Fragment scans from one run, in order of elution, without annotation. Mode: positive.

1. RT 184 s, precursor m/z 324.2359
picco 111.1320 int. 5 | picco 114.1028 int. 100 | picco 115.1346 int. 8 | picco 156.1035 int. 12 | picco 193.0424 int. 27 | picco 232.9759 int. 5 | picco 282.0085 int. 7 | picco 283.0546 int. 4 | picco 289.0362 int. 34 | picco 290.1063 int. 3 | picco 304.1420 int. 6 | picco 305.0724 int. 4 | picco 306.0719 int. 52 | picco 307.0599 int. 23

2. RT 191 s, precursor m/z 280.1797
picco 120.0804 int. 4 | picco 148.1044 int. 5 | picco 150.0719 int. 4 | picco 153.0408 int. 10 | picco 154.0339 int. 4 | picco 180.0371 int. 100 | picco 182.0427 int. 10 | picco 201.0657 int. 3 | picco 206.0490 int. 3 | picco 249.1127 int. 5 | picco 251.8612 int. 3 | picco 259.9921 int. 3 | picco 262.0468 int. 5

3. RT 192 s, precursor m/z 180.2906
picco 119.9593 int. 12 | picco 121.0218 int. 28 | picco 121.9283 int. 18 | picco 125.0531 int. 24 | picco 139.0065 int. 16 | picco 148.0648 int. 14 | picco 150.0494 int. 21 | picco 152.9236 int. 37 | picco 156.0556 int. 19 | picco 159.9023 int. 100 | picco 160.9992 int. 52 | picco 166.0531 int. 11

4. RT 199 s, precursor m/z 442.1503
picco 405.9834 int. 11 | picco 424.0070 int. 100 | picco 424.9637 int. 26 | picco 425.9814 int. 4

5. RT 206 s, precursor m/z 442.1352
picco 405.9843 int. 12 | picco 423.0366 int. 3 | picco 423.9986 int. 100 | picco 424.9954 int. 25 | picco 425.9665 int. 4

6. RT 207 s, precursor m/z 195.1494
picco 107.0846 int. 6 | picco 134.0836 int. 7 | picco 135.1193 int. 22 | picco 146.8685 int. 7 | picco 148.9989 int. 42 | picco 165.0642 int. 6 | picco 172.9282 int. 6 | picco 174.9601 int. 8 | picco 175.9292 int. 7 | picco 177.0161 int. 100 | picco 179.0215 int. 6

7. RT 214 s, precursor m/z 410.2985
picco 224.1112 int. 12 | picco 242.0953 int. 24 | picco 261.0505 int. 32 | picco 283.1807 int. 12 | picco 312.0463 int. 30 | picco 344.1196 int. 89 | picco 345.0766 int. 13 | picco 356.1077 int. 72 | picco 357.1156 int. 14 | picco 362.1145 int. 10 | picco 374.0953 int. 61 | picco 375.1529 int. 13 | picco 392.1264 int. 100 | picco 393.1030 int. 20

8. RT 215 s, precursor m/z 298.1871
picco 153.0770 int. 3 | picco 180.0254 int. 54 | picco 182.0096 int. 3 | picco 278.1524 int. 3 | picco 279.1326 int. 12 | picco 280.0694 int. 100

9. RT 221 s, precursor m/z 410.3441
picco 224.1741 int. 9 | picco 242.0810 int. 13 | picco 261.0521 int. 25 | picco 294.0816 int. 12 | picco 312.0967 int. 22 | picco 344.1149 int. 56 | picco 345.1226 int. 10 | picco 356.1148 int. 68 | picco 357.1011 int. 10 | picco 362.1507 int. 12 | picco 374.1088 int. 44 | picco 375.1377 int. 14 | picco 392.1034 int. 100 | picco 393.1331 int. 18

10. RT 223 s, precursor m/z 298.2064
picco 137.0823 int. 7 | picco 153.0256 int. 4 | picco 180.0151 int. 56 | picco 182.0293 int. 3 | picco 277.9800 int. 3 | picco 279.1540 int. 13 | picco 280.0594 int. 100

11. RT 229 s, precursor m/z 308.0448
picco 193.0064 int. 78 | picco 194.9735 int. 29 | picco 231.0662 int. 97 | picco 242.0022 int. 16 | picco 249.0556 int. 29 | picco 260.0630 int. 15 | picco 263.0605 int. 24 | picco 266.0850 int. 44 | picco 270.0572 int. 56 | picco 273.0572 int. 24 | picco 288.0563 int. 87 | picco 289.0686 int. 100 | picco 290.0614 int. 63 | picco 291.0855 int. 48

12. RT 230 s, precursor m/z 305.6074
picco 119.0856 int. 13 | picco 204.9678 int. 13 | picco 206.9871 int. 6 | picco 213.0431 int. 4 | picco 221.0422 int. 5 | picco 223.0102 int. 13 | picco 241.0387 int. 22 | picco 242.0480 int. 4 | picco 259.1042 int. 18 | picco 260.0504 int. 5 | picco 269.0596 int. 41 | picco 270.0419 int. 8 | picco 287.0106 int. 100 | picco 288.0449 int. 16

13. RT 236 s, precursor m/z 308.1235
picco 192.9661 int. 38 | picco 231.0408 int. 38 | picco 243.0700 int. 11 | picco 247.0476 int. 14 | picco 249.1383 int. 16 | picco 263.1044 int. 22 | picco 265.9044 int. 8 | picco 266.1193 int. 9 | picco 269.9205 int. 8 | picco 278.0200 int. 8 | picco 288.0401 int. 30 | picco 289.0551 int. 100 | picco 290.0557 int. 44 | picco 291.0580 int. 9

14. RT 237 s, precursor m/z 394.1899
picco 142.0769 int. 74 | picco 143.0763 int. 7 | picco 182.1297 int. 5 | picco 208.1229 int. 10 | picco 217.0135 int. 29 | picco 218.0144 int. 6 | picco 226.0559 int. 13 | picco 235.0023 int. 8 | picco 268.1584 int. 10 | picco 310.1168 int. 9 | picco 348.1136 int. 7 | picco 374.1243 int. 13 | picco 376.1168 int. 100 | picco 377.1365 int. 29

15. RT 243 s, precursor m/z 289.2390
picco 181.0462 int. 8 | picco 205.0043 int. 40 | picco 214.9973 int. 6 | picco 225.0639 int. 7 | picco 228.9675 int. 23 | picco 230.9247 int. 14 | picco 233.0353 int. 24 | picco 243.0753 int. 49 | picco 246.9696 int. 51 | picco 248.0158 int. 5 | picco 253.0612 int. 20 | picco 261.0789 int. 12 | picco 271.0433 int. 100 | picco 272.0135 int. 6

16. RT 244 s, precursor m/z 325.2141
picco 139.0947 int. 5 | picco 157.0591 int. 14 | picco 289.0421 int. 100 | picco 290.0744 int. 19 | picco 307.0587 int. 39 | picco 308.0418 int. 6

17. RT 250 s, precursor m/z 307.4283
picco 111.0898 int. 5 | picco 232.9853 int. 3 | picco 243.0809 int. 5 | picco 247.0456 int. 12 | picco 271.0511 int. 11 | picco 289.0640 int. 100 | picco 290.0439 int. 19

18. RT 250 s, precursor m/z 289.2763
picco 205.0132 int. 35 | picco 215.0165 int. 7 | picco 225.0573 int. 9 | picco 229.0306 int. 16 | picco 231.0382 int. 7 | picco 232.9852 int. 20 | picco 243.0437 int. 41 | picco 244.0675 int. 4 | picco 247.0188 int. 44 | picco 248.0346 int. 6 | picco 253.0225 int. 11 | picco 261.0988 int. 5 | picco 271.0400 int. 100 | picco 272.0223 int. 9

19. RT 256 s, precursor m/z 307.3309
picco 111.1029 int. 4 | picco 192.9967 int. 3 | picco 243.0780 int. 4 | picco 247.0100 int. 14 | picco 248.0228 int. 4 | picco 271.0614 int. 10 | picco 289.0604 int. 100 | picco 290.0664 int. 13

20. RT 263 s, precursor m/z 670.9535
picco 345.1199 int. 4 | picco 347.0816 int. 100 | picco 348.0676 int. 12 | picco 553.9879 int. 14 | picco 555.0729 int. 6 | picco 555.9379 int. 9 | picco 606.9580 int. 4 | picco 612.1430 int. 6 | picco 650.9503 int. 8 | picco 651.2346 int. 5 | picco 651.9899 int. 20 | picco 653.1003 int. 16 | picco 654.0608 int. 19 | picco 654.3206 int. 14

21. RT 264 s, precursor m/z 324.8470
picco 114.1064 int. 17 | picco 115.1381 int. 11 | picco 191.0339 int. 10 | picco 209.0463 int. 23 | picco 258.9880 int. 17 | picco 277.0761 int. 18 | picco 287.0396 int. 16 | picco 288.0792 int. 14 | picco 289.0660 int. 100 | picco 290.0530 int. 24 | picco 305.0447 int. 67 | picco 306.0875 int. 30 | picco 307.0596 int. 55 | picco 308.0852 int. 21

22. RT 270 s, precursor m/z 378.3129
picco 112.0873 int. 3 | picco 164.1230 int. 3 | picco 192.1399 int. 14 | picco 210.0868 int. 4 | picco 244.0693 int. 3 | picco 262.0424 int. 13 | picco 263.0550 int. 4 | picco 280.0583 int. 4 | picco 291.0916 int. 5 | picco 342.1302 int. 3 | picco 360.1263 int. 100 | picco 361.1197 int. 21

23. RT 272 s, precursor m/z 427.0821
picco 259.0184 int. 67 | picco 260.0281 int. 13 | picco 261.0244 int. 8 | picco 273.0836 int. 9 | picco 278.9906 int. 11 | picco 291.0508 int. 100 | picco 292.0379 int. 11 | picco 308.1083 int. 14 | picco 376.1120 int. 19 | picco 381.0418 int. 16 | picco 394.1644 int. 20 | picco 408.0789 int. 13 | picco 409.0519 int. 47 | picco 410.0108 int. 14

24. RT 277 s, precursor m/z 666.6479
picco 360.9842 int. 8 | picco 510.9664 int. 8 | picco 533.9984 int. 11 | picco 548.0386 int. 23 | picco 549.0403 int. 9 | picco 586.0562 int. 9 | picco 587.0439 int. 7 | picco 605.0548 int. 9 | picco 630.0670 int. 100 | picco 631.0494 int. 42 | picco 632.0747 int. 8 | picco 648.0586 int. 60 | picco 649.0533 int. 42 | picco 650.0968 int. 14

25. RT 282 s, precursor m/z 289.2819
picco 204.9943 int. 100 | picco 206.0393 int. 12 | picco 215.0647 int. 5 | picco 225.1036 int. 5 | picco 229.0259 int. 20 | picco 230.9691 int. 5 | picco 233.0022 int. 54 | picco 233.9849 int. 5 | picco 243.0969 int. 18 | picco 247.0027 int. 23 | picco 252.9960 int. 6 | picco 261.0632 int. 4 | picco 271.0571 int. 43 | picco 272.0069 int. 7

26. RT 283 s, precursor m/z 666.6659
picco 341.9692 int. 5 | picco 533.9923 int. 12 | picco 534.9712 int. 6 | picco 548.0290 int. 24 | picco 549.0206 int. 5 | picco 587.0363 int. 6 | picco 612.0975 int. 9 | picco 612.9915 int. 5 | picco 630.0492 int. 100 | picco 631.0640 int. 43 | picco 632.0650 int. 8 | picco 648.0595 int. 60 | picco 649.0419 int. 32 | picco 650.0437 int. 11

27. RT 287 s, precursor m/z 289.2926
picco 193.0042 int. 4 | picco 205.0250 int. 100 | picco 206.0366 int. 6 | picco 215.0808 int. 5 | picco 225.0530 int. 4 | picco 229.0498 int. 12 | picco 231.0348 int. 7 | picco 232.9798 int. 45 | picco 233.9810 int. 7 | picco 243.0774 int. 15 | picco 247.0004 int. 20 | picco 253.0084 int. 6 | picco 271.0464 int. 48 | picco 272.0302 int. 5

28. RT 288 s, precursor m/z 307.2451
picco 111.0833 int. 9 | picco 139.0858 int. 6 | picco 157.0653 int. 7 | picco 205.0199 int. 3 | picco 233.0448 int. 4 | picco 246.9940 int. 9 | picco 259.0704 int. 4 | picco 271.0695 int. 14 | picco 287.0900 int. 5 | picco 289.0544 int. 100 | picco 290.0138 int. 17

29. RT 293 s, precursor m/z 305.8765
picco 219.0460 int. 9 | picco 259.0428 int. 17 | picco 260.0331 int. 3 | picco 287.0277 int. 100 | picco 288.0247 int. 15 | picco 289.0742 int. 6

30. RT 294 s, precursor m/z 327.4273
picco 147.9905 int. 14 | picco 162.0247 int. 14 | picco 176.0711 int. 6 | picco 188.0841 int. 8 | picco 188.9281 int. 5 | picco 195.1798 int. 10 | picco 203.0322 int. 6 | picco 204.0252 int. 27 | picco 283.0284 int. 100 | picco 284.0489 int. 14 | picco 289.9753 int. 7 | picco 307.1176 int. 9 | picco 308.2406 int. 5 | picco 310.0622 int. 7

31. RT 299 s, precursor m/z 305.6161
picco 259.0707 int. 17 | picco 260.0958 int. 4 | picco 287.0156 int. 100 | picco 288.0438 int. 16 | picco 289.0602 int. 5

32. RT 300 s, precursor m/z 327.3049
picco 242.9855 int. 18 | picco 265.9914 int. 35 | picco 266.9650 int. 23 | picco 277.0218 int. 18 | picco 283.0281 int. 100 | picco 284.1135 int. 41 | picco 285.0444 int. 43 | picco 295.0403 int. 26 | picco 298.9819 int. 18 | picco 306.9802 int. 20 | picco 308.0780 int. 53 | picco 309.0419 int. 33 | picco 310.0804 int. 49 | picco 316.9701 int. 38

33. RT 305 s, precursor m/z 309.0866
picco 123.0739 int. 54 | picco 141.0880 int. 48 | picco 151.0359 int. 26 | picco 159.0729 int. 30 | picco 169.0003 int. 100 | picco 170.0210 int. 6 | picco 194.9685 int. 5 | picco 220.9777 int. 6 | picco 249.0593 int. 7 | picco 263.0508 int. 12 | picco 273.0294 int. 11 | picco 289.0786 int. 13 | picco 291.0569 int. 52 | picco 292.0704 int. 9

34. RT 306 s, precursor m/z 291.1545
picco 123.0673 int. 15 | picco 180.9972 int. 11 | picco 189.0415 int. 11 | picco 193.0009 int. 69 | picco 194.9933 int. 41 | picco 213.0635 int. 11 | picco 217.0270 int. 9 | picco 220.9129 int. 11 | picco 227.0785 int. 11 | picco 229.1104 int. 9 | picco 245.0866 int. 24 | picco 255.0453 int. 30 | picco 273.0743 int. 100 | picco 274.0990 int. 17

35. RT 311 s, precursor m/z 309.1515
picco 123.0546 int. 59 | picco 124.0459 int. 5 | picco 141.0806 int. 69 | picco 142.1098 int. 5 | picco 151.0159 int. 46 | picco 159.0716 int. 74 | picco 160.1063 int. 6 | picco 169.0085 int. 100 | picco 169.9985 int. 5 | picco 193.0575 int. 5 | picco 194.9781 int. 6 | picco 249.0063 int. 4 | picco 273.0808 int. 11 | picco 291.0233 int. 73

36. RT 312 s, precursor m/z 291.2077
picco 123.0751 int. 24 | picco 166.9971 int. 9 | picco 180.9955 int. 8 | picco 193.0184 int. 63 | picco 194.9597 int. 35 | picco 213.0020 int. 10 | picco 217.0907 int. 6 | picco 220.9571 int. 8 | picco 227.0665 int. 18 | picco 231.0664 int. 14 | picco 245.0513 int. 22 | picco 255.0262 int. 16 | picco 273.0663 int. 100 | picco 274.0558 int. 14

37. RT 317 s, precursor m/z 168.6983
picco 122.9996 int. 100 | picco 149.2104 int. 29 | picco 150.8910 int. 4

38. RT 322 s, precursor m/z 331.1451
picco 190.9891 int. 11 | picco 231.9913 int. 4 | picco 232.9860 int. 100 | picco 233.9865 int. 8 | picco 289.0167 int. 9 | picco 312.0705 int. 4 | picco 313.0900 int. 24 | picco 314.0542 int. 5

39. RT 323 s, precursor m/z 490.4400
picco 141.1113 int. 4 | picco 169.0204 int. 13 | picco 195.0695 int. 4 | picco 291.1016 int. 18 | picco 309.0968 int. 68 | picco 310.0969 int. 9 | picco 331.0757 int. 4 | picco 335.0422 int. 9 | picco 336.0576 int. 100 | picco 337.0333 int. 74 | picco 338.0811 int. 34 | picco 457.0986 int. 14 | picco 459.9938 int. 4 | picco 478.0232 int. 8

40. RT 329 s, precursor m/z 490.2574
picco 169.0119 int. 8 | picco 291.1010 int. 5 | picco 309.0704 int. 65 | picco 310.0302 int. 12 | picco 335.0401 int. 11 | picco 336.0401 int. 100 | picco 337.0413 int. 54 | picco 338.0141 int. 18 | picco 401.0536 int. 4 | picco 457.1143 int. 9 | picco 460.1107 int. 5 | picco 473.0963 int. 6 | picco 477.9646 int. 5 | picco 479.1028 int. 4

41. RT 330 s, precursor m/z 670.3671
picco 380.0509 int. 15 | picco 456.9797 int. 9 | picco 460.0465 int. 57 | picco 461.0699 int. 13 | picco 474.9814 int. 15 | picco 478.0908 int. 48 | picco 479.0216 int. 8 | picco 553.0808 int. 10 | picco 554.0164 int. 100 | picco 554.9937 int. 43 | picco 572.9948 int. 17 | picco 606.0812 int. 10 | picco 652.0776 int. 10 | picco 653.0269 int. 8

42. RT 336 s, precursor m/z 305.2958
picco 195.0173 int. 5 | picco 218.9609 int. 11 | picco 229.0151 int. 10 | picco 230.9729 int. 12 | picco 236.9711 int. 7 | picco 241.0809 int. 34 | picco 242.0520 int. 5 | picco 247.0367 int. 22 | picco 259.0559 int. 59 | picco 260.0451 int. 8 | picco 269.0415 int. 87 | picco 270.0448 int. 16 | picco 287.0229 int. 100 | picco 287.9969 int. 14

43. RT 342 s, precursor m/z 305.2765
picco 206.9846 int. 6 | picco 218.9756 int. 9 | picco 230.9435 int. 8 | picco 236.9688 int. 8 | picco 241.0434 int. 22 | picco 246.9970 int. 13 | picco 259.0501 int. 35 | picco 260.0522 int. 5 | picco 269.0368 int. 76 | picco 270.0447 int. 8 | picco 277.0584 int. 12 | picco 285.1336 int. 6 | picco 287.0514 int. 100 | picco 288.0505 int. 7

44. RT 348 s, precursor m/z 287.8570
picco 121.0816 int. 20 | picco 195.0756 int. 5 | picco 207.0063 int. 24 | picco 207.8773 int. 7 | picco 228.9535 int. 7 | picco 230.9444 int. 9 | picco 240.9869 int. 32 | picco 242.0568 int. 6 | picco 245.1007 int. 5 | picco 259.0576 int. 18 | picco 263.8510 int. 5 | picco 268.2201 int. 8 | picco 269.0247 int. 100 | picco 270.1074 int. 11

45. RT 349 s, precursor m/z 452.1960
picco 162.0293 int. 36 | picco 167.0055 int. 100 | picco 168.0187 int. 7 | picco 193.0143 int. 10 | picco 195.0030 int. 79 | picco 195.9989 int. 9 | picco 227.0295 int. 5 | picco 273.0320 int. 9 | picco 291.0898 int. 11 | picco 303.0435 int. 11 | picco 432.1707 int. 7 | picco 433.1288 int. 17 | picco 434.0634 int. 8 | picco 435.0978 int. 6

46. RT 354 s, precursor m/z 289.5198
picco 121.0952 int. 100 | picco 122.1089 int. 8 | picco 195.0294 int. 4 | picco 205.0048 int. 10 | picco 225.0831 int. 4 | picco 231.0075 int. 16 | picco 243.0729 int. 15 | picco 245.1070 int. 15 | picco 247.0250 int. 10 | picco 253.0360 int. 5 | picco 261.0992 int. 9 | picco 270.0298 int. 6 | picco 271.0236 int. 53 | picco 272.0687 int. 6

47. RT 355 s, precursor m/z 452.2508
picco 161.0307 int. 13 | picco 162.0278 int. 9 | picco 167.0126 int. 47 | picco 194.9979 int. 29 | picco 275.0488 int. 20 | picco 335.9886 int. 9 | picco 407.0870 int. 14 | picco 417.0493 int. 21 | picco 419.1028 int. 10 | picco 432.2027 int. 15 | picco 433.0457 int. 100 | picco 434.0953 int. 31 | picco 435.0452 int. 66 | picco 436.1271 int. 16

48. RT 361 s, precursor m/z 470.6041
picco 167.0076 int. 9 | picco 180.0401 int. 43 | picco 181.1061 int. 5 | picco 194.9573 int. 10 | picco 291.0620 int. 7 | picco 453.1145 int. 100 | picco 454.0981 int. 27

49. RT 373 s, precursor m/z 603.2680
picco 297.0532 int. 4 | picco 312.0050 int. 11 | picco 313.0571 int. 100 | picco 314.0378 int. 16 | picco 421.0047 int. 5 | picco 432.0531 int. 6 | picco 447.1168 int. 3 | picco 498.9594 int. 9 | picco 507.0666 int. 10 | picco 550.5852 int. 8 | picco 571.8975 int. 4 | picco 584.1265 int. 16 | picco 585.2484 int. 8 | picco 587.0684 int. 7

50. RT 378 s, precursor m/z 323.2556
picco 123.0275 int. 57 | picco 124.0648 int. 5 | picco 150.9906 int. 6 | picco 155.1027 int. 74 | picco 156.0942 int. 6 | picco 169.0322 int. 100 | picco 170.0368 int. 5 | picco 173.0706 int. 14 | picco 194.9597 int. 7 | picco 249.0957 int. 8 | picco 263.0959 int. 5 | picco 273.0915 int. 20 | picco 291.0612 int. 44 | picco 305.0816 int. 20

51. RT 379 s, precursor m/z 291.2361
picco 123.0326 int. 41 | picco 166.9970 int. 20 | picco 193.0351 int. 18 | picco 194.9686 int. 39 | picco 204.9811 int. 10 | picco 212.9968 int. 10 | picco 220.9609 int. 17 | picco 227.0674 int. 14 | picco 231.0249 int. 9 | picco 245.0399 int. 23 | picco 249.0794 int. 13 | picco 255.0494 int. 13 | picco 273.0446 int. 100 | picco 274.0550 int. 19

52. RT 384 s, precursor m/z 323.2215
picco 123.0687 int. 49 | picco 150.9749 int. 3 | picco 155.0756 int. 64 | picco 169.0256 int. 100 | picco 173.0418 int. 14 | picco 193.0522 int. 4 | picco 194.9607 int. 7 | picco 220.9968 int. 6 | picco 249.0026 int. 6 | picco 263.1287 int. 4 | picco 273.0485 int. 17 | picco 291.0626 int. 43 | picco 292.0496 int. 4 | picco 305.0737 int. 30

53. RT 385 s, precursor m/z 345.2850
picco 190.9639 int. 10 | picco 244.9766 int. 4 | picco 301.1033 int. 5 | picco 313.0550 int. 100 | picco 314.0167 int. 21 | picco 326.1196 int. 5 | picco 327.1816 int. 3

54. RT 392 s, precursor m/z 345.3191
picco 191.0131 int. 7 | picco 223.0063 int. 3 | picco 247.0924 int. 7 | picco 257.1449 int. 8 | picco 259.0342 int. 3 | picco 285.1078 int. 7 | picco 298.9949 int. 4 | picco 303.1250 int. 15 | picco 304.1084 int. 3 | picco 313.0485 int. 100 | picco 314.0522 int. 19 | picco 315.9935 int. 4 | picco 325.1041 int. 17 | picco 327.0826 int. 8

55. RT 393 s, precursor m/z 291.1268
picco 123.1011 int. 25 | picco 167.0162 int. 15 | picco 193.0117 int. 27 | picco 194.9862 int. 45 | picco 203.0547 int. 12 | picco 205.0311 int. 9 | picco 213.0315 int. 13 | picco 227.0786 int. 15 | picco 231.0689 int. 11 | picco 245.0848 int. 14 | picco 247.1108 int. 9 | picco 255.0718 int. 13 | picco 263.1392 int. 8 | picco 273.0455 int. 100

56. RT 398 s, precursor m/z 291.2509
picco 123.1030 int. 58 | picco 166.9917 int. 24 | picco 169.0216 int. 12 | picco 192.9937 int. 66 | picco 194.9981 int. 48 | picco 204.9783 int. 14 | picco 213.0845 int. 16 | picco 227.0330 int. 11 | picco 231.0433 int. 11 | picco 245.0967 int. 15 | picco 249.0700 int. 12 | picco 255.0751 int. 14 | picco 273.0488 int. 100 | picco 274.0825 int. 14

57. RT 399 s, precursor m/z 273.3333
picco 105.0612 int. 6 | picco 179.0011 int. 5 | picco 181.1412 int. 5 | picco 188.9974 int. 8 | picco 193.0280 int. 100 | picco 193.8667 int. 11 | picco 203.0379 int. 7 | picco 204.9804 int. 63 | picco 227.0330 int. 32 | picco 229.0357 int. 6 | picco 231.0150 int. 20 | picco 231.9386 int. 7 | picco 245.0918 int. 52 | picco 255.0347 int. 33

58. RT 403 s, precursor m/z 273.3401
picco 178.9822 int. 12 | picco 181.0107 int. 6 | picco 189.0278 int. 7 | picco 193.0165 int. 100 | picco 203.0868 int. 6 | picco 204.9953 int. 68 | picco 206.0339 int. 6 | picco 211.0853 int. 4 | picco 227.1017 int. 25 | picco 231.0214 int. 11 | picco 236.9893 int. 5 | picco 245.0671 int. 47 | picco 246.0657 int. 5 | picco 255.0454 int. 30

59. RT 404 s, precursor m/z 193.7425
picco 167.0358 int. 100

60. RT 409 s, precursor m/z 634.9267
picco 347.0493 int. 4 | picco 437.9517 int. 32 | picco 438.9927 int. 13 | picco 485.0554 int. 5 | picco 513.0125 int. 5 | picco 536.0222 int. 100 | picco 537.0427 int. 29 | picco 573.0555 int. 7 | picco 589.0704 int. 6 | picco 591.0908 int. 21 | picco 592.0754 int. 8 | picco 615.0917 int. 10 | picco 617.0693 int. 32 | picco 618.0958 int. 11

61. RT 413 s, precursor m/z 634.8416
picco 344.9689 int. 7 | picco 437.9977 int. 41 | picco 439.0056 int. 15 | picco 485.0759 int. 6 | picco 536.0256 int. 100 | picco 537.0147 int. 29 | picco 537.9419 int. 6 | picco 589.1151 int. 12 | picco 591.1086 int. 20 | picco 592.1221 int. 5 | picco 615.0533 int. 10 | picco 616.1058 int. 7 | picco 617.0760 int. 26 | picco 618.0596 int. 10

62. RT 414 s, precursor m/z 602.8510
picco 311.0939 int. 41 | picco 312.0636 int. 8 | picco 313.0668 int. 100 | picco 314.0609 int. 13 | picco 455.0487 int. 8 | picco 456.0506 int. 5

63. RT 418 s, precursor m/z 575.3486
picco 287.0301 int. 14 | picco 339.0993 int. 8 | picco 381.0870 int. 17 | picco 383.1517 int. 19 | picco 457.0613 int. 7 | picco 475.0654 int. 15 | picco 515.0469 int. 9 | picco 533.0565 int. 37 | picco 534.1157 int. 9 | picco 539.1115 int. 22 | picco 540.1274 int. 7 | picco 557.1083 int. 100 | picco 558.1083 int. 44 | picco 559.1490 int. 19

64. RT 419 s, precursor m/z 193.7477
picco 154.9907 int. 46 | picco 167.9279 int. 100 | picco 175.1775 int. 32

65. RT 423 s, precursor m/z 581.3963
picco 353.0242 int. 6 | picco 371.1250 int. 9 | picco 389.1344 int. 6 | picco 423.1434 int. 24 | picco 441.1336 int. 17 | picco 465.1360 int. 12 | picco 467.1068 int. 9 | picco 483.1140 int. 16 | picco 493.1852 int. 6 | picco 511.1228 int. 22 | picco 512.1322 int. 8 | picco 537.1486 int. 5 | picco 563.1563 int. 100 | picco 564.1263 int. 32

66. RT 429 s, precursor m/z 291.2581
picco 123.0924 int. 50 | picco 151.0600 int. 11 | picco 167.0288 int. 20 | picco 169.0121 int. 16 | picco 193.0388 int. 67 | picco 195.0098 int. 52 | picco 205.0371 int. 14 | picco 213.0348 int. 17 | picco 227.0905 int. 12 | picco 231.0475 int. 16 | picco 245.1174 int. 14 | picco 255.0515 int. 17 | picco 273.0617 int. 100 | picco 274.0762 int. 12

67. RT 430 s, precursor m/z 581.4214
picco 371.1696 int. 11 | picco 423.1402 int. 15 | picco 441.1297 int. 8 | picco 465.1408 int. 21 | picco 466.1573 int. 7 | picco 467.0924 int. 48 | picco 468.1233 int. 11 | picco 483.0792 int. 33 | picco 484.0364 int. 5 | picco 493.1179 int. 6 | picco 511.1604 int. 12 | picco 545.1580 int. 7 | picco 563.1580 int. 100 | picco 564.1389 int. 29

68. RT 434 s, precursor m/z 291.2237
picco 123.0940 int. 48 | picco 151.0151 int. 12 | picco 167.0171 int. 22 | picco 168.9872 int. 14 | picco 193.0308 int. 67 | picco 194.9782 int. 46 | picco 204.9971 int. 12 | picco 213.0888 int. 19 | picco 221.0058 int. 15 | picco 227.0414 int. 13 | picco 245.0654 int. 11 | picco 255.0457 int. 13 | picco 273.1027 int. 100 | picco 274.0487 int. 11

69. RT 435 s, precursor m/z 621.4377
picco 232.9703 int. 4 | picco 313.0518 int. 8 | picco 331.0847 int. 25 | picco 332.0453 int. 5 | picco 479.1416 int. 5 | picco 523.1035 int. 14 | picco 577.1152 int. 6 | picco 585.1631 int. 8 | picco 586.1243 int. 4 | picco 603.1392 int. 100 | picco 604.1384 int. 39 | picco 605.1028 int. 7

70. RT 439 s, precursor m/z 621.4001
picco 233.0511 int. 5 | picco 313.0657 int. 13 | picco 331.0715 int. 31 | picco 332.1045 int. 8 | picco 453.1610 int. 4 | picco 505.1187 int. 4 | picco 523.1375 int. 9 | picco 524.1498 int. 7 | picco 577.2223 int. 5 | picco 585.1047 int. 6 | picco 602.1777 int. 4 | picco 603.1445 int. 100 | picco 604.1259 int. 31 | picco 605.1570 int. 8

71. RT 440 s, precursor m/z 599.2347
picco 273.0810 int. 15 | picco 289.0844 int. 29 | picco 291.0941 int. 78 | picco 309.0935 int. 16 | picco 431.1720 int. 14 | picco 441.1300 int. 65 | picco 442.1101 int. 18 | picco 483.1258 int. 20 | picco 563.1510 int. 29 | picco 564.1416 int. 16 | picco 579.1376 int. 31 | picco 580.1592 int. 21 | picco 581.1361 int. 100 | picco 582.1305 int. 33

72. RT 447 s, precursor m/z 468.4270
picco 160.1066 int. 6 | picco 178.0546 int. 8 | picco 257.1057 int. 8 | picco 258.1126 int. 15 | picco 275.1432 int. 9 | picco 291.0460 int. 10 | picco 300.1257 int. 14 | picco 301.0709 int. 9 | picco 425.1964 int. 16 | picco 426.1580 int. 6 | picco 433.1446 int. 7 | picco 449.1837 int. 100 | picco 450.1704 int. 56 | picco 451.1393 int. 39

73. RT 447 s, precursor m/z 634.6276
picco 437.9701 int. 47 | picco 439.0017 int. 13 | picco 485.0328 int. 4 | picco 513.0675 int. 3 | picco 535.0519 int. 10 | picco 536.0155 int. 100 | picco 536.9911 int. 24 | picco 538.0623 int. 7 | picco 591.1317 int. 7 | picco 598.0471 int. 4 | picco 615.0397 int. 9 | picco 616.1368 int. 5 | picco 617.1092 int. 13 | picco 618.0743 int. 5

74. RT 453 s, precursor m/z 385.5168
picco 213.0564 int. 4 | picco 215.1718 int. 4 | picco 231.0953 int. 8 | picco 255.1042 int. 4 | picco 291.2065 int. 3 | picco 321.2438 int. 6 | picco 337.3035 int. 6 | picco 339.2250 int. 9 | picco 349.2298 int. 20 | picco 350.1986 int. 4 | picco 367.1883 int. 100 | picco 368.2266 int. 22

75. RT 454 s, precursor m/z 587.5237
picco 353.0602 int. 9 | picco 420.2707 int. 6 | picco 425.1985 int. 100 | picco 426.2086 int. 17 | picco 467.2702 int. 7 | picco 490.7832 int. 6 | picco 503.2074 int. 5 | picco 541.2526 int. 10 | picco 559.2611 int. 17 | picco 560.1519 int. 5 | picco 564.6572 int. 8 | picco 569.1415 int. 24 | picco 570.0963 int. 6 | picco 571.0812 int. 9

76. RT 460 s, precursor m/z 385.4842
picco 215.1904 int. 6 | picco 231.0760 int. 6 | picco 255.1598 int. 5 | picco 285.0694 int. 20 | picco 285.9036 int. 5 | picco 287.9317 int. 6 | picco 321.2081 int. 5 | picco 322.1434 int. 5 | picco 329.0459 int. 39 | picco 337.2231 int. 6 | picco 339.2521 int. 10 | picco 349.2351 int. 17 | picco 367.2181 int. 100 | picco 368.1839 int. 26

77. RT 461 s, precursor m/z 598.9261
picco 194.9869 int. 11 | picco 273.0935 int. 23 | picco 274.0992 int. 8 | picco 291.0848 int. 48 | picco 431.1988 int. 14 | picco 441.1115 int. 100 | picco 442.1305 int. 19 | picco 467.1429 int. 9 | picco 483.1047 int. 17 | picco 485.0615 int. 32 | picco 563.2136 int. 11 | picco 579.1275 int. 30 | picco 581.1400 int. 77 | picco 582.1195 int. 16

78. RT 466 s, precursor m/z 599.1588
picco 273.0799 int. 21 | picco 291.0880 int. 37 | picco 292.1237 int. 11 | picco 309.0880 int. 9 | picco 413.1497 int. 9 | picco 431.1800 int. 9 | picco 441.0944 int. 100 | picco 442.0717 int. 17 | picco 483.0963 int. 38 | picco 484.1245 int. 11 | picco 485.0645 int. 13 | picco 563.1849 int. 13 | picco 581.1419 int. 88 | picco 582.1561 int. 22

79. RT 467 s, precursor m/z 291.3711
picco 123.0977 int. 45 | picco 167.0076 int. 14 | picco 169.0130 int. 12 | picco 193.0174 int. 64 | picco 194.9995 int. 41 | picco 205.0030 int. 12 | picco 213.0605 int. 15 | picco 221.0173 int. 12 | picco 227.0987 int. 12 | picco 231.0546 int. 10 | picco 245.0624 int. 11 | picco 255.0625 int. 12 | picco 273.0687 int. 100 | picco 274.0482 int. 16

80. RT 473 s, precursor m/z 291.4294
picco 123.0936 int. 46 | picco 167.0129 int. 15 | picco 169.0586 int. 14 | picco 193.0255 int. 67 | picco 194.9960 int. 46 | picco 205.0168 int. 14 | picco 213.0547 int. 20 | picco 220.9713 int. 13 | picco 227.0453 int. 10 | picco 231.0441 int. 10 | picco 245.0774 int. 13 | picco 255.0950 int. 14 | picco 273.0776 int. 100 | picco 274.0753 int. 20

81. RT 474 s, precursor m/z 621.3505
picco 269.0714 int. 10 | picco 313.0551 int. 44 | picco 314.1096 int. 9 | picco 330.1088 int. 8 | picco 331.0425 int. 100 | picco 332.0050 int. 20 | picco 576.1326 int. 18 | picco 577.1520 int. 17 | picco 579.1364 int. 9 | picco 584.9596 int. 10 | picco 602.0858 int. 20 | picco 603.1068 int. 51 | picco 604.0874 int. 33 | picco 605.1434 int. 15

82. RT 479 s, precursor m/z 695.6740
picco 341.1000 int. 4 | picco 366.1848 int. 7 | picco 394.1541 int. 4 | picco 412.1537 int. 20 | picco 413.1770 int. 6 | picco 465.1738 int. 5 | picco 491.1671 int. 4 | picco 509.2090 int. 100 | picco 510.1765 int. 27 | picco 511.3168 int. 4 | picco 568.1627 int. 3 | picco 651.2217 int. 26 | picco 652.2312 int. 11 | picco 677.2202 int. 4

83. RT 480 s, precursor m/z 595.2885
picco 245.0326 int. 5 | picco 286.9935 int. 8 | picco 291.0945 int. 8 | picco 305.0391 int. 5 | picco 317.1192 int. 5 | picco 357.1218 int. 7 | picco 437.1245 int. 6 | picco 455.0662 int. 16 | picco 456.0820 int. 5 | picco 559.1168 int. 23 | picco 560.1085 int. 9 | picco 576.1019 int. 20 | picco 577.1117 int. 100 | picco 578.0695 int. 37

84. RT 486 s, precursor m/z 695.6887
picco 366.2264 int. 6 | picco 412.2183 int. 18 | picco 413.2003 int. 6 | picco 465.1820 int. 6 | picco 509.2031 int. 100 | picco 510.2023 int. 26 | picco 511.1910 int. 7 | picco 634.1143 int. 16 | picco 635.0308 int. 7 | picco 651.2037 int. 23 | picco 652.2496 int. 7 | picco 676.1088 int. 13 | picco 677.1389 int. 20 | picco 678.1786 int. 14

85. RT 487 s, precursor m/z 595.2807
picco 291.0575 int. 11 | picco 381.0951 int. 26 | picco 399.2351 int. 13 | picco 409.1231 int. 32 | picco 427.1457 int. 45 | picco 428.0786 int. 10 | picco 455.1002 int. 21 | picco 497.0940 int. 9 | picco 559.1323 int. 13 | picco 560.1476 int. 9 | picco 563.1417 int. 21 | picco 576.0811 int. 13 | picco 577.0833 int. 100 | picco 578.1229 int. 34

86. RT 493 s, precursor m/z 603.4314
picco 313.0275 int. 100 | picco 314.1091 int. 14 | picco 435.2408 int. 9 | picco 453.1661 int. 9 | picco 481.0022 int. 4 | picco 559.1365 int. 29 | picco 560.1334 int. 5 | picco 571.1399 int. 4 | picco 585.1449 int. 9 | picco 586.1057 int. 3

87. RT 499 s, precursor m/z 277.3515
picco 121.1095 int. 20 | picco 147.0918 int. 16 | picco 149.1468 int. 22 | picco 161.1157 int. 22 | picco 163.1593 int. 22 | picco 171.1283 int. 19 | picco 175.1367 int. 34 | picco 189.1053 int. 24 | picco 207.1334 int. 46 | picco 217.1393 int. 60 | picco 221.1164 int. 34 | picco 231.1655 int. 31 | picco 241.1554 int. 79 | picco 259.1617 int. 100

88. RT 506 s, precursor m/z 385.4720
picco 163.1575 int. 10 | picco 201.1179 int. 12 | picco 203.1423 int. 9 | picco 213.1430 int. 13 | picco 215.1642 int. 22 | picco 217.1510 int. 10 | picco 231.1127 int. 14 | picco 309.2601 int. 9 | picco 321.2223 int. 15 | picco 337.2283 int. 12 | picco 339.2383 int. 14 | picco 349.1993 int. 37 | picco 367.2180 int. 100 | picco 368.2061 int. 20

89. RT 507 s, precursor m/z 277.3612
picco 121.1138 int. 37 | picco 133.1248 int. 24 | picco 135.0619 int. 22 | picco 161.1197 int. 39 | picco 171.1225 int. 29 | picco 175.0662 int. 39 | picco 177.1768 int. 22 | picco 189.0659 int. 34 | picco 207.0796 int. 54 | picco 217.1178 int. 89 | picco 221.1176 int. 36 | picco 231.1431 int. 28 | picco 241.1680 int. 70 | picco 259.1394 int. 100

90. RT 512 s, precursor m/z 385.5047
picco 201.0948 int. 15 | picco 215.1424 int. 14 | picco 217.0937 int. 12 | picco 245.0726 int. 22 | picco 261.0864 int. 70 | picco 262.0819 int. 12 | picco 263.1045 int. 19 | picco 287.0791 int. 31 | picco 289.1548 int. 14 | picco 315.0598 int. 27 | picco 329.1391 int. 15 | picco 349.2040 int. 35 | picco 367.2254 int. 100 | picco 368.1971 int. 28

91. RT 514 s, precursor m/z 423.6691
picco 165.0686 int. 8 | picco 259.1457 int. 11 | picco 261.1663 int. 6 | picco 295.1737 int. 7 | picco 303.0912 int. 6 | picco 313.0686 int. 100 | picco 351.1246 int. 8 | picco 369.0707 int. 7 | picco 377.2519 int. 7 | picco 387.2477 int. 9 | picco 404.2288 int. 9 | picco 405.2462 int. 32 | picco 406.1829 int. 13 | picco 407.1643 int. 66

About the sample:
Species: Fungi
MS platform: amaZon X
Preparation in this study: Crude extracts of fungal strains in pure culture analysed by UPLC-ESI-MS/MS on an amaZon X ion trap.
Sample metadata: setting: root endosphere isolate; method: UPLC-ESI-MS/MS, amaZon X; material: crude extract of pure fungal culture
Project: Metabolomics-based chemotaxonomy of root endophytic fungi - UPLC-ESI-MS/MS dataset
Accession: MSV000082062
